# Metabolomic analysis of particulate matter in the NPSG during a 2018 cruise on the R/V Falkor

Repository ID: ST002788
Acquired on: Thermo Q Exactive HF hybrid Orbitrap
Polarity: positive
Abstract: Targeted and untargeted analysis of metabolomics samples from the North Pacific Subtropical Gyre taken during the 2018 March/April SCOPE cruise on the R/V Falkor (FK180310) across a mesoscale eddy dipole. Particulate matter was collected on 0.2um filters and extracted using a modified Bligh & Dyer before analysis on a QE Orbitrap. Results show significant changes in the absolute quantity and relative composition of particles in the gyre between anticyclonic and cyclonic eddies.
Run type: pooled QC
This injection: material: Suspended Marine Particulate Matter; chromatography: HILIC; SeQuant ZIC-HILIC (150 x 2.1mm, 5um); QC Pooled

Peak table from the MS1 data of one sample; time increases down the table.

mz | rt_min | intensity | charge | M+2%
133.099 | 5.69 | 1.5e5 | - | -
285.131 | 5.69 | 1.4e5 | - | -
255.159 | 5.69 | 1.4e5 | - | -
237.148 | 5.69 | 1.3e5 | - | -
120.093 | 5.69 | 1.3e5 | - | -
149.096 | 5.69 | 1.2e5 | - | -
169.122 | 5.69 | 1.1e5 | - | -
327.142 | 5.69 | 1.1e5 | - | -
311.185 | 5.69 | 1.0e5 | - | -
287.148 | 5.69 | 9.9e4 | - | -
376.197 | 5.69 | 7.2e4 | - | -
331.175 | 5.69 | 6.9e4 | - | -
310.186 | 5.69 | 6.2e4 | - | -
274.165 | 5.71 | 1.9e5 | - | -
151.112 | 5.71 | 1.6e5 | - | -
267.159 | 5.71 | 1.3e5 | - | -
311.147 | 5.71 | 1.2e5 | - | -
267.121 | 5.71 | 1.1e5 | - | -
118.418 | 5.71 | 1.0e5 | - | -
251.127 | 5.71 | 9.8e4 | - | -
113.071 | 5.71 | 9.2e4 | - | -
297.169 | 5.71 | 8.6e4 | - | -
315.180 | 5.71 | 8.1e4 | - | -
147.117 | 5.71 | 8.0e4 | - | -
225.123 | 5.71 | 7.7e4 | - | -
179.143 | 5.71 | 7.2e4 | - | -
387.200 | 5.71 | 7.2e4 | - | -
149.133 | 5.71 | 7.2e4 | - | -
137.060 | 5.71 | 6.7e4 | - | -
284.197 | 5.71 | 6.6e4 | - | -
139.087 | 5.71 | 6.3e4 | - | -
232.118 | 5.71 | 6.0e4 | - | -
202.922 | 5.71 | 5.9e4 | - | -
126.104 | 5.71 | 5.4e4 | - | -
167.071 | 5.72 | 1.4e5 | - | -
327.179 | 5.72 | 1.2e5 | - | -
223.133 | 5.72 | 1.1e5 | - | -
273.133 | 5.72 | 9.4e4 | - | -
297.131 | 5.72 | 8.9e4 | - | -
266.160 | 5.72 | 7.3e4 | - | -
113.096 | 5.72 | 7.2e4 | - | -
187.945 | 5.72 | 6.8e4 | - | -
388.269 | 5.72 | 6.5e4 | - | -
336.326 | 5.72 | 5.4e4 | - | -
315.142 | 5.72 | 5.3e4 | - | -
193.122 | 5.74 | 2.0e5 | - | -
329.157 | 5.74 | 1.9e5 | - | -
239.128 | 5.74 | 1.5e5 | - | -
271.154 | 5.74 | 1.3e5 | - | -
299.148 | 5.74 | 1.0e5 | - | -
364.197 | 5.74 | 1.0e5 | - | -
280.264 | 5.74 | 9.0e4 | - | -
163.075 | 5.74 | 7.8e4 | - | -
406.280 | 5.74 | 7.7e4 | - | -
211.096 | 5.74 | 6.9e4 | - | -
162.929 | 5.74 | 6.3e4 | - | -
222.149 | 5.74 | 5.7e4 | - | -
121.973 | 5.74 | 5.7e4 | - | -
351.220 | 5.74 | 5.2e4 | - | -
367.173 | 5.74 | 5.2e4 | - | -
306.155 | 5.75 | 8.7e4 | - | -
207.102 | 5.75 | 7.4e4 | - | -
353.236 | 5.75 | 7.3e4 | - | -
411.989 | 5.75 | 6.6e4 | - | -
214.144 | 5.77 | 9.2e4 | - | -
154.123 | 5.77 | 7.9e4 | - | -
321.211 | 5.77 | 6.7e4 | - | -
147.984 | 5.77 | 6.4e4 | - | -
396.223 | 5.77 | 6.2e4 | - | -
101.108 | 5.77 | 5.8e4 | - | -
180.045 | 5.78 | 5.2e4 | - | -
136.076 | 5.81 | 6.0e4 | - | -
318.155 | 5.81 | 5.6e4 | - | -
237.911 | 5.81 | 4.9e4 | - | -
187.144 | 5.83 | 7.4e4 | - | -
313.126 | 5.83 | 6.4e4 | - | -
71.050 | 5.83 | 5.1e4 | - | -
137.046 | 5.84 | 2.0e5 | - | -
225.112 | 5.84 | 1.6e5 | - | -
110.060 | 5.84 | 1.3e5 | - | -
187.097 | 5.84 | 1.1e5 | - | -
81.071 | 5.84 | 9.8e4 | - | -
341.196 | 5.84 | 9.8e4 | - | -
385.184 | 5.84 | 8.8e4 | - | -
261.133 | 5.84 | 8.0e4 | - | -
432.259 | 5.84 | 7.1e4 | - | -
462.270 | 5.84 | 6.7e4 | - | -
353.236 | 5.84 | 5.8e4 | - | -
143.107 | 5.84 | 5.7e4 | - | -
284.149 | 5.84 | 4.8e4 | - | -
317.159 | 5.84 | 4.5e4 | - | -
302.160 | 5.86 | 1.1e5 | - | -
196.097 | 5.86 | 9.3e4 | - | -
246.134 | 5.86 | 8.5e4 | - | -
363.221 | 5.86 | 7.3e4 | - | -
289.165 | 5.86 | 6.6e4 | - | -
309.169 | 5.86 | 5.4e4 | - | -
336.326 | 5.86 | 5.3e4 | - | -
60.064 | 5.86 | 5.0e4 | - | -
385.221 | 5.86 | 4.7e4 | - | -
